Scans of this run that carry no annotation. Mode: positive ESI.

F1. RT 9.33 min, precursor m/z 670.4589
mz,intensity
670.4573,999
311.2938,170
226.9511,46
283.2609,37
483.3423,34
309.1769,32
667.4139,32

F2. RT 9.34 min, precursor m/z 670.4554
mz,intensity
670.4562,999
311.2941,104
312.3041,48
667.4279,33
181.0832,29
242.8444,29
109.1005,28
123.0426,24
184.8905,23

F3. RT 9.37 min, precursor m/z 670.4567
mz,intensity
670.4556,999
312.3011,47
311.2976,37
283.2590,20
184.8886,19
667.6411,15

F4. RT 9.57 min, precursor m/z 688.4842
mz,intensity
505.3453,999
686.4427,565
685.4484,502
211.0929,500
447.2979,434
123.0422,389
563.3716,383
193.0850,376
389.2505,340
137.0575,330
209.0783,323
437.2278,285
175.1315,242
621.4156,225
215.1491,212
483.3776,212

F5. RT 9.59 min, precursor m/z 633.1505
mz,intensity
633.1509,999
357.0665,64
299.0605,33
631.4150,31
631.4600,29
355.0678,24
223.0624,24
225.0612,23
137.0581,23
359.0399,22
343.0209,20
184.8948,19
193.0794,17
286.0103,16
631.5129,16
224.0642,15
182.0887,15

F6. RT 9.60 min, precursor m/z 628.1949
mz,intensity
355.0708,999
223.0633,586
299.0607,406
285.0100,326
356.0741,295
371.1024,202
225.0465,183
357.0649,178
359.0306,176
625.0262,166
286.0115,161
281.0508,146
297.0821,136
73.0485,124
341.0171,112
224.0606,107
429.0862,105
300.0628,98

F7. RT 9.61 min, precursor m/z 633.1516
mz,intensity
633.1510,999
357.0667,60
355.0681,51
225.0610,43
301.0602,42
631.4551,40
356.0664,40
287.0084,31
373.1022,28
223.0629,26
281.0538,24
285.0231,23
371.0971,22
181.0823,22
311.2905,20
283.2660,20

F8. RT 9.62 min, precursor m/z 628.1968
mz,intensity
355.0716,999
223.0636,538
359.0287,482
299.0602,406
356.0700,376
285.0113,372
225.0446,288
266.9958,274
371.0969,258
281.0531,251
360.0263,200
357.0673,192
625.0408,191
224.0644,180
300.0632,172
193.0850,148
167.0543,141
626.0441,135

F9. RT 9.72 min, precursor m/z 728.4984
mz,intensity
728.4950,999
184.8873,111
195.0032,87
284.8188,52

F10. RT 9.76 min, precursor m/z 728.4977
mz,intensity
728.4975,999
685.4352,40
184.8921,32
284.8134,30
725.4797,30

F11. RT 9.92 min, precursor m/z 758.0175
mz,intensity
758.0187,999
755.5002,57
342.7681,54

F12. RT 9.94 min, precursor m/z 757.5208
mz,intensity
757.5165,999
184.8848,44
235.1270,38
284.8110,36
140.0671,35
446.7150,35

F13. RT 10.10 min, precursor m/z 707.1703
mz,intensity
707.1699,999
356.0709,43
357.0686,38
355.0700,28
361.0250,21
225.0638,20
107.9653,20
373.1004,19
342.7771,18
284.8118,17
285.8157,17
299.0589,16
184.8881,15
285.0084,14
283.0433,14
359.0579,13
360.0366,13
287.0100,13

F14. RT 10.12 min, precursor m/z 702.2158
mz,intensity
355.0695,999
223.0628,571
359.0291,369
371.0997,342
299.0614,337
356.0725,265
429.0908,233
357.0707,223
149.0449,218
297.0834,149
360.0270,149
341.0093,138
167.0549,131
285.0084,131
184.8866,121
179.0661,119
373.1031,114
430.0865,113

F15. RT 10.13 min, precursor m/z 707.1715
mz,intensity
707.1714,999
361.0226,34
357.0673,33
534.5232,27
284.8149,26
705.4824,25
705.5346,24
360.0279,23
184.8896,22
225.0613,22
223.0613,21
266.9993,20
323.1439,19
356.0724,18
371.1018,18
355.0680,17
301.0607,17

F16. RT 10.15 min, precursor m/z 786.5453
mz,intensity
786.5410,999
284.8146,70
184.8897,59
285.8168,46

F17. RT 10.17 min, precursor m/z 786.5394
mz,intensity
786.5411,999
284.8146,101
255.1246,38

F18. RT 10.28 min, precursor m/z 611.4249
mz,intensity
611.4238,999
283.2632,107
609.3464,67
123.0412,58
181.0841,55
301.0719,51
609.3123,48

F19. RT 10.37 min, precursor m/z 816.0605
mz,intensity
816.0643,999
181.0847,88
190.9014,64
333.1680,57

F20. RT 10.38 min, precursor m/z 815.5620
mz,intensity
815.5612,999
284.8169,64
273.1836,48
402.7195,40
140.0677,38

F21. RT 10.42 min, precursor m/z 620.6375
mz,intensity
540.0070,999
477.9907,315
558.0172,302
475.9952,207
393.9715,194
455.9874,169
413.9778,132
415.9731,119
541.0087,106
331.9538,90
351.9588,83
353.9571,60
289.9432,50
269.9359,49
311.9467,46
457.9865,45
329.9574,45
395.9683,43

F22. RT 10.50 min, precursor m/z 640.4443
mz,intensity
640.4432,999
283.2630,132
311.2961,130
284.8161,90
109.1008,81
312.2947,80
162.9079,67
195.0966,57
411.3655,48
638.4184,47
257.0988,47

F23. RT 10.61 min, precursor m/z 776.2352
mz,intensity
355.0693,999
359.0297,386
356.0716,327
223.0644,295
299.0625,282
429.0901,267
371.1008,213
357.0689,197
341.0205,174
225.0399,160
285.0109,157
300.0620,151
372.1049,130
267.0012,114
281.0501,106
361.0236,104
430.0891,103
360.0324,100

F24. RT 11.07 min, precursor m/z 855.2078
mz,intensity
855.2079,999
355.0693,220
357.0690,184
356.0721,177
373.0969,133
371.1019,106
299.0619,101
281.0504,89
360.0262,85
301.0571,82
359.0269,69
223.0635,64
372.0997,63
285.0129,61
431.0826,60
429.0898,59
341.0178,57
147.0652,57

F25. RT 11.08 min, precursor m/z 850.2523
mz,intensity
355.0706,999
359.0294,404
429.0894,367
371.1013,301
223.0614,270
299.0613,269
356.0694,266
372.1022,244
281.0522,193
445.1212,186
357.0732,158
430.0914,153
285.0089,134
225.0427,124
341.0170,121
297.0832,118
300.0589,110
239.0927,100

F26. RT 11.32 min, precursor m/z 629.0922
mz,intensity
629.0933,999
181.0841,107
237.1081,92
123.0429,89
627.5216,88
626.3848,79
341.1519,70
267.1217,68
328.0670,62
223.0997,54
337.1619,51
255.1213,50
195.0940,48

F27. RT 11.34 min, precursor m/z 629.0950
mz,intensity
629.0927,999
123.0402,145
251.1245,105
237.1069,80
627.5082,77
253.1042,75
162.9092,73
181.0840,72
223.0969,61
281.0469,59
137.0569,55
196.1039,55
327.1483,53
179.0670,50
341.1578,50
235.0948,49
117.9570,48
487.2197,47

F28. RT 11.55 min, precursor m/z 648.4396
mz,intensity
648.4391,999
123.0421,94
645.5114,69
184.8926,63
587.4592,56
496.3286,48

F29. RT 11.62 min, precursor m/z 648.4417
mz,intensity
648.4426,999
123.0399,59
197.0770,52
237.1088,50
137.0587,42
153.0508,41
645.4915,37
161.0109,36
325.1576,36

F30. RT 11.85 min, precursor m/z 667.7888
mz,intensity
667.7883,999
311.2959,79
666.2028,64
197.0788,49
123.0435,49
295.1464,46
193.0856,39
665.5663,39
665.4655,35
158.9573,34
357.2129,34
482.2449,34
341.1569,32
107.9679,32

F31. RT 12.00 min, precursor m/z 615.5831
mz,intensity
615.5822,999
559.5159,133
560.5241,45
613.5486,36
137.0561,28
271.1176,26
181.0842,22
329.1539,21
217.1044,20
226.9512,20
132.9861,19
355.1528,19
253.1274,18
613.2996,18

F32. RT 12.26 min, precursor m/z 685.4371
mz,intensity
685.4365,999
683.4362,67
226.9531,60
175.0310,54
209.0768,50
197.0779,49
181.0867,41
132.9892,39
383.2065,36
241.0364,36
683.5871,36
123.0418,34
221.1118,33
351.1800,33
329.1562,27
413.1757,26
438.2908,26

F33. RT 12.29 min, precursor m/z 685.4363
mz,intensity
685.4386,999
158.9645,53
237.1094,48
132.9833,34
137.0574,31
193.0837,31
295.1167,28

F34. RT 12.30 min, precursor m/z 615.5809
mz,intensity
615.5795,999
195.1001,70
140.0682,66
158.9641,64
269.1340,53
226.9504,51
235.1306,44
107.9666,41
132.9880,39
209.0786,39
253.1106,38
313.1646,37
175.0334,33
221.1132,33

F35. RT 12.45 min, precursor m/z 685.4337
mz,intensity
685.4377,999
226.9513,92
683.4370,77
158.9642,58
216.9179,57
179.1057,50
683.6183,49
175.0354,48
197.0791,47
683.3974,44
267.1161,41
283.1158,38

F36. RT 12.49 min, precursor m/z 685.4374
mz,intensity
685.4358,999
683.4299,115
226.9470,85
158.9620,78
181.0842,57
139.0360,51
683.6221,46
253.1474,44
683.3393,44
193.0826,40
123.0396,37

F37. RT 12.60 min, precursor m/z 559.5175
mz,intensity
559.5175,999
195.0986,102
90.9774,99
158.9609,89
193.0810,70
181.0836,67
557.4247,62
209.0782,58
123.0406,50
132.9861,49
216.9222,47
557.3412,47
253.1037,46
210.0820,44
161.0202,42
162.9966,42
237.1060,42
425.2141,42

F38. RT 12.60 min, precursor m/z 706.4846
mz,intensity
706.4834,999
226.9489,136
137.0562,92
197.0768,76
205.0475,54
132.9861,52
129.9883,48
179.1022,48
273.1103,48
329.1519,47
703.5219,47
184.8887,44

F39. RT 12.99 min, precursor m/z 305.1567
mz,intensity
305.1564,999
303.1433,181
131.0084,58
247.0891,53

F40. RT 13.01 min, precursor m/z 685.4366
mz,intensity
685.4366,999
237.1082,145
683.4300,145
158.9666,108
181.0802,105
90.9777,103
295.1554,80
132.9904,78
226.9501,66
243.9380,61
216.9223,59
275.1270,57
123.0439,57
353.1987,55

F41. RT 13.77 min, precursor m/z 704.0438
mz,intensity
644.0103,999
645.0128,204
602.0150,110
622.0186,69

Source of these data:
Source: Homo sapiens
Instrument: maXis
Preparation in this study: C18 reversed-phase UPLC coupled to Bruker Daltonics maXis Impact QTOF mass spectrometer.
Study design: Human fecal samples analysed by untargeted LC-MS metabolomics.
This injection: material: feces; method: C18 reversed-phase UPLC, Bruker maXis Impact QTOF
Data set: ONR - Human- QTOF
